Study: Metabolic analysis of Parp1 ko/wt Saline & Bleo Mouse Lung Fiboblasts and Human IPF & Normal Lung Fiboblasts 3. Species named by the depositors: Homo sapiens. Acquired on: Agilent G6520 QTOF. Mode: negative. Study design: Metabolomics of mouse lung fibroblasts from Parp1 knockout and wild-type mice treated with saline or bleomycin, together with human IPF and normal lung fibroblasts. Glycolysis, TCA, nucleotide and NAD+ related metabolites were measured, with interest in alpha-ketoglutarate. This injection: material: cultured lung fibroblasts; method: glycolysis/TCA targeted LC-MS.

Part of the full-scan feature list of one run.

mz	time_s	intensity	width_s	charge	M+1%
866.999	630	1.1e3	8	-	-
885.955	630	1.1e3	22	-	-
150.932	630	1.0e3	8	-	-
1078.118	630	9.5e2	6	-	-
183.006	630	9.4e2	6	-	-
276.049	630	9.2e2	37	-	-
962.995	630	9.2e2	6	-	-
877.439	630	9.0e2	21	2	119
994.035	630	9.0e2	9	-	-
176.988	630	8.9e2	8	-	-
725.532	630	8.5e2	9	-	-
293.174	630	8.1e2	17	-	-
838.955	630	7.9e2	20	-	-
158.082	631	8.0e2	5	-	-
425.106	631	7.2e2	13	-	-
465.102	632	2.7e3	24	-	-
551.246	632	1.4e3	28	1	40
195.033	632	1.3e3	32	-	-
227.111	632	1.2e3	27	-	-
189.025	632	8.6e2	12	-	-
194.904	633	8.1e2	25	-	-
466.112	633	7.5e2	9	-	-
878.443	633	7.4e2	17	1	59
784.906	633	7.1e2	20	-	-
287.983	634	1.3e3	8	-	-
681.355	634	1.2e3	15	1	59
765.443	634	1.1e3	13	-	-
423.094	634	9.7e2	10	-	-
880.265	634	9.2e2	27	-	-
193.054	634	8.6e2	10	-	-
768.526	635	1.0e3	59	-	-
132.012	635	9.6e2	26	-	-
316.065	636	1.1e3	15	-	-
325.105	636	9.8e2	32	-	-
407.208	636	7.2e2	10	-	-
250.091	637	1.6e3	32	-	-
467.084	637	1.0e3	11	-	-
121.031	637	9.5e2	9	-	-
171.101	637	7.6e2	8	-	-
287.979	638	1.6e3	22	-	-
250.037	638	1.4e3	6	-	-
395.101	638	9.9e2	63	-	-
327.017	638	9.2e2	9	-	-
709.380	639	1.0e3	13	1	46
470.249	639	9.5e2	35	-	-
422.110	640	7.1e2	16	-	-
737.416	641	1.5e3	14	1	51
303.050	641	1.5e3	7	-	-
202.051	641	1.0e3	23	-	-
886.441	641	8.5e2	22	-	-
763.433	641	7.6e2	12	-	-
526.303	642	1.8e3	13	-	-
242.078	642	1.2e3	21	-	-
78.959	642	9.9e2	26	-	-
388.133	642	8.9e2	12	-	-
1011.029	642	7.8e2	12	-	-
303.054	643	1.3e3	14	-	-
289.977	643	7.7e2	21	-	-
277.051	644	1.0e3	20	-	-
301.045	644	9.1e2	24	-	-
470.257	644	9.0e2	14	-	-
132.048	645	2.5e3	18	-	-
135.031	645	1.6e3	42	-	-
212.020	645	8.4e2	26	-	-
131.150	645	7.8e2	27	-	-
70.030	645	7.7e2	23	-	-
582.255	646	2.6e3	15	-	-
509.044	646	2.0e3	14	-	-
152.995	646	1.6e3	23	-	-
250.041	646	1.5e3	7	-	-
273.014	646	1.5e3	24	-	-
345.092	646	1.4e3	10	-	-
329.093	646	9.4e2	47	-	-
863.242	646	9.1e2	30	-	-
444.252	646	7.2e2	34	-	-
584.254	647	1.0e3	11	-	-
423.094	647	9.1e2	21	-	-
759.147	647	8.8e2	21	-	-
437.266	647	8.7e2	16	-	-
688.122	647	8.0e2	13	-	-
317.094	647	7.7e2	38	-	-
171.009	647	7.0e2	11	-	-
567.001	648	1.3e3	13	-	-
1007.990	648	1.3e3	32	-	-
761.148	648	7.3e2	17	-	-
604.236	649	1.2e3	17	-	-
449.876	649	9.5e2	17	-	-
583.264	649	7.4e2	9	-	-
189.005	650	1.9e3	15	-	-
192.958	650	1.0e3	36	-	-
568.998	650	9.4e2	15	-	-
227.202	650	9.3e2	16	-	-
584.261	650	9.2e2	11	-	-
546.280	651	2.9e3	15	1	35
283.083	651	1.7e3	15	-	-
316.066	651	1.0e3	18	-	-
195.809	651	1.0e3	11	-	-
511.041	651	8.9e2	15	-	-
387.923	652	2.4e3	18	-	-
389.920	652	2.3e3	21	-	-
445.882	652	1.3e3	17	-	-
391.917	652	1.1e3	12	-	-
171.136	652	9.3e2	19	-	-
160.842	652	7.5e2	24	-	-
95.024	652	7.4e2	28	-	-
761.140	652	7.2e2	20	-	-
135.032	653	8.4e2	15	-	-
331.962	654	3.1e3	18	-	-
447.878	654	1.8e3	18	-	-
347.090	654	7.3e2	8	-	-
263.053	655	2.7e3	49	-	-
443.255	655	2.2e3	21	-	-
983.990	655	1.5e3	11	-	-
602.224	655	1.4e3	13	-	-
316.061	655	1.3e3	7	-	-
445.251	655	1.1e3	19	-	-
505.837	655	9.0e2	19	-	-
626.221	655	8.5e2	13	1	64
407.277	655	7.9e2	16	-	-
232.120	655	7.0e2	12	-	-
209.934	655	7.0e2	20	-	-
210.932	656	2.4e3	23	-	-
172.957	657	2.6e3	24	-	-
580.241	657	8.2e2	14	-	-
258.920	657	7.6e2	15	-	-
304.095	657	7.6e2	10	-	-
239.114	657	7.5e2	19	-	-
146.866	658	8.0e2	24	-	-
232.924	659	2.3e3	22	-	-
154.946	659	1.9e3	16	-	-
302.039	659	8.2e2	20	-	-
164.038	660	3.0e3	17	-	-
520.265	660	1.4e3	14	1	42
144.869	660	7.8e2	19	-	-
604.227	660	7.5e2	8	-	-
496.265	661	2.3e3	13	1	30
287.933	661	9.6e2	9	-	-
199.804	661	8.3e2	38	-	-
226.968	662	2.3e3	9	-	-
364.910	662	2.0e3	14	-	-
250.039	662	1.9e3	23	-	-
270.973	662	1.7e3	10	-	-
310.902	662	1.0e3	9	-	-
292.890	663	1.3e3	11	-	-
288.924	663	1.0e3	7	-	-
268.084	663	7.3e2	15	-	-
304.944	664	2.5e3	10	1	34
130.050	664	2.1e3	12	-	-
417.118	664	9.2e2	11	-	-
284.773	664	7.3e2	14	-	-
160.060	665	2.0e3	13	-	-
300.988	665	1.6e3	9	-	-
258.993	665	1.1e3	8	-	-
125.001	665	1.1e3	7	-	-
301.035	665	1.0e3	5	-	-
256.994	666	2.2e3	10	-	-
195.809	666	1.6e3	18	-	-
212.839	666	1.3e3	16	-	-
440.681	666	1.0e3	15	-	-
215.097	666	7.3e2	13	-	-
328.755	667	3.1e3	15	-	-
272.794	667	2.8e3	15	-	-
210.841	667	2.6e3	16	-	-
96.921	667	1.3e3	17	-	-
302.052	667	9.2e2	19	-	-
622.540	667	7.8e2	11	-	-
201.037	668	2.4e3	10	-	-
324.761	668	1.8e3	14	-	-
154.881	668	1.4e3	8	-	-
330.752	668	1.2e3	16	-	-
186.045	668	1.2e3	10	-	-
910.027	668	7.9e2	21	-	-
465.102	668	7.2e2	13	-	-
442.675	669	2.7e3	11	-	-
446.667	669	2.3e3	13	-	-
197.807	669	2.1e3	28	-	-
208.844	669	2.0e3	15	-	-
796.417	669	1.4e3	12	-	-
448.664	669	8.9e2	12	-	-
576.563	669	8.3e2	9	-	-
502.631	670	2.8e3	13	-	-
562.586	670	2.7e3	11	-	-
504.627	670	2.4e3	15	-	-
500.632	670	2.3e3	12	-	-
384.717	670	2.1e3	12	-	-
386.714	670	1.7e3	16	-	-
564.583	670	1.6e3	11	-	-
618.546	670	1.4e3	12	-	-
506.624	670	1.3e3	10	-	-
792.424	670	1.3e3	12	-	-
253.029	670	1.1e3	6	-	-
440.675	670	1.0e3	14	-	-
798.417	670	1.0e3	13	-	-
160.999	670	9.1e2	12	-	-
790.425	670	9.0e2	7	-	-
388.710	670	9.0e2	14	-	-
136.891	671	2.8e3	11	-	-
558.592	671	2.2e3	12	-	-
794.420	671	1.8e3	10	-	-
620.545	671	1.4e3	10	-	-
135.893	671	1.1e3	10	-	-
676.505	671	9.7e2	10	-	-
498.635	671	9.3e2	13	-	-
616.548	671	8.4e2	11	-	-
382.718	671	8.4e2	18	-	-
680.500	671	7.8e2	9	-	-
736.453	671	7.2e2	10	-	-
185.044	672	1.6e3	8	-	-
678.502	672	1.4e3	9	-	-
1024.039	672	1.3e3	18	-	-
176.985	672	1.0e3	4	-	-
129.020	673	2.9e3	9	-	-
146.080	673	2.3e3	11	-	-
137.035	673	1.5e3	12	-	-
276.061	673	1.3e3	15	-	-
88.040	673	1.1e3	9	-	-
174.017	674	2.1e3	9	-	-
252.830	674	1.2e3	13	-	-
256.076	674	1.1e3	8	-	-
285.099	674	9.3e2	9	-	-
490.678	674	8.2e2	8	-	-
162.837	674	8.2e2	29	-	-
606.599	674	7.7e2	10	-	-
116.033	674	7.0e2	19	-	-
250.833	675	1.4e3	19	-	-
550.637	675	9.8e2	11	-	-
548.639	675	9.6e2	9	-	-
432.723	676	9.8e2	6	-	-
272.008	676	7.5e2	12	-	-
256.850	677	1.8e3	19	-	-
300.102	677	1.4e3	8	-	-
316.805	677	1.3e3	13	-	-
314.809	678	9.4e2	18	-	-
253.217	678	8.9e2	20	-	-
492.675	678	7.6e2	9	-	-
272.880	678	7.6e2	12	-	-
200.890	678	7.2e2	21	-	-
258.848	681	1.3e3	25	-	-
171.137	681	1.3e3	47	-	-
274.877	681	1.1e3	23	-	-
116.929	681	8.8e2	14	-	-
383.113	682	1.4e3	21	-	-
232.921	682	1.3e3	14	-	-
200.972	682	8.6e2	7	-	-
316.885	682	8.4e2	27	-	-
192.959	682	7.4e2	30	-	-
526.901	682	7.4e2	6	-	-
185.994	683	2.3e3	14	-	-
338.854	683	9.4e2	26	-	-
502.853	683	7.8e2	14	-	-
150.018	683	7.3e2	15	-	-
263.014	684	2.0e3	10	-	-
364.973	684	1.3e3	9	-	-
581.956	684	9.5e2	64	-	-
187.991	685	1.2e3	12	-	-
282.891	685	9.9e2	22	-	-
176.043	685	9.8e2	22	-	-
422.851	685	8.4e2	17	-	-
300.100	685	7.4e2	6	-	-
210.037	686	1.9e3	16	-	-
154.942	686	1.2e3	27	-	-
277.058	686	8.3e2	8	-	-
314.889	686	8.0e2	19	-	-
234.997	686	7.5e2	17	-	-
280.894	687	1.6e3	47	-	-
227.201	687	1.2e3	92	-	-
150.014	687	1.0e3	7	-	-
422.931	687	9.0e2	13	-	-
224.021	687	8.9e2	10	-	-
272.881	687	7.5e2	26	-	-
362.896	688	1.6e3	55	-	-
446.974	688	1.0e3	11	-	-
285.097	689	8.7e2	6	-	-
301.095	690	1.5e3	13	-	-
298.923	690	1.1e3	23	-	-
193.052	690	1.1e3	22	-	-
232.924	690	9.6e2	9	-	-
286.970	690	9.4e2	9	-	-
465.105	690	7.1e2	15	-	-
338.935	691	1.8e3	65	-	-
526.896	691	1.3e3	8	-	-
258.926	691	7.9e2	19	-	-
528.975	691	7.2e2	8	-	-
129.090	692	9.3e2	32	-	-
186.031	692	7.4e2	12	-	-
258.984	692	7.1e2	16	-	-
201.037	693	1.4e3	12	-	-
340.932	693	1.4e3	54	-	-
364.893	693	1.0e3	106	-	-
282.895	693	9.2e2	15	-	-
632.862	693	7.7e2	12	-	-
258.929	694	8.9e2	33	-	-
267.024	694	8.7e2	19	-	-
257.045	694	8.1e2	23	-	-
672.932	694	7.9e2	13	-	-
590.942	695	1.1e3	17	-	-
296.925	696	1.6e3	43	-	-
378.928	696	1.2e3	25	-	-
460.931	696	1.1e3	14	-	-
171.100	696	9.8e2	13	-	-
648.901	696	9.4e2	10	-	-
117.975	696	9.3e2	21	-	-
249.030	696	9.0e2	8	-	-
502.857	696	7.2e2	23	-	-
145.058	697	1.2e3	9	-	-
200.972	697	1.0e3	15	-	-
256.929	697	1.0e3	22	-	-
149.045	697	8.6e2	15	-	-
422.991	697	7.7e2	8	-	-
420.937	698	1.6e3	57	-	-
608.906	698	1.1e3	8	-	-
634.941	698	8.5e2	13	-	-
690.892	698	8.3e2	7	-	-
462.923	698	7.0e2	17	-	-
364.977	699	1.8e3	66	-	-
322.966	699	1.5e3	20	-	-
388.937	699	1.4e3	30	-	-
306.937	699	1.3e3	34	-	-
528.898	699	1.1e3	73	-	-
404.967	699	1.0e3	67	-	-
146.045	699	9.6e2	21	-	-
610.895	699	8.2e2	12	-	-
402.894	699	7.1e2	13	-	-
528.982	699	7.1e2	9	-	-
508.934	700	1.5e3	7	-	-
344.932	700	9.9e2	19	-	-
193.054	700	9.3e2	12	-	-
1062.017	701	1.8e3	34	1	32
444.899	701	1.6e3	48	-	-
298.926	701	8.9e2	13	-	-
672.920	701	8.7e2	4	-	-
1176.233	701	7.5e2	63	-	-
550.861	701	7.4e2	24	-	-
526.900	702	1.5e3	50	-	-
446.975	702	1.0e3	9	-	-
363.982	702	7.7e2	43	-	-
262.928	703	1.0e3	28	-	-
307.114	704	1.7e3	21	-	-
130.087	704	9.2e2	25	-	-
591.013	704	7.8e2	24	-	-
693.964	704	7.6e2	10	-	-
532.979	705	1.8e3	59	-	-
608.984	705	1.4e3	35	-	-
285.101	705	1.2e3	45	-	-
59.084	705	8.7e2	106	-	-
738.905	705	7.9e2	6	-	-
253.218	705	7.1e2	12	-	-
509.017	706	2.2e3	27	-	-
282.974	706	1.6e3	40	-	-
281.247	706	1.4e3	52	-	-
614.981	706	1.4e3	10	-	-
608.890	706	1.2e3	10	-	-
340.984	706	1.1e3	25	-	-
470.031	706	9.1e2	25	-	-
566.976	706	7.3e2	15	-	-
193.052	707	1.1e3	28	-	-
650.880	707	8.9e2	19	-	-
796.946	707	8.1e2	8	-	-
516.941	707	7.5e2	7	-	-
235.178	708	8.8e2	39	-	-
680.957	708	8.5e2	13	-	-
996.283	708	8.4e2	15	-	-
632.860	708	8.1e2	27	-	-
774.888	708	7.1e2	10	-	-
198.973	709	2.1e3	87	-	-
484.976	709	2.0e3	50	-	-
714.936	709	1.2e3	9	-	-
550.945	710	2.4e3	60	-	-
526.983	710	2.3e3	51	-	-
656.990	710	1.8e3	36	-	-
298.922	710	1.0e3	47	-	-
568.888	710	9.6e2	24	-	-
486.965	710	7.7e2	10	-	-
445.983	710	7.5e2	32	-	-
316.889	710	7.5e2	6	-	-
551.027	711	3.0e3	54	-	-
446.979	711	1.1e3	29	-	-
690.987	711	8.4e2	14	-	-
460.936	711	8.3e2	15	-	-
299.003	711	8.0e2	32	-	-
632.946	712	1.7e3	62	-	-
738.993	712	1.2e3	26	-	-
238.967	712	9.4e2	18	-	-
388.940	713	1.5e3	70	-	-
344.932	713	1.4e3	73	-	-
690.894	713	8.0e2	8	-	-
510.934	713	7.7e2	68	-	-
762.954	713	7.5e2	20	-	-
304.938	714	3.2e3	110	-	-
143.020	714	2.0e3	98	-	-
127.001	714	1.9e3	80	-	-
450.976	714	1.7e3	56	-	-
633.027	714	1.6e3	36	-	-
224.022	714	1.3e3	57	-	-
608.901	714	1.1e3	39	-	-
411.987	714	7.4e2	58	-	-
574.989	715	2.9e3	61	1	20
468.943	715	2.8e3	70	-	-
322.968	715	1.3e3	35	-	-
143.107	715	1.1e3	59	-	-
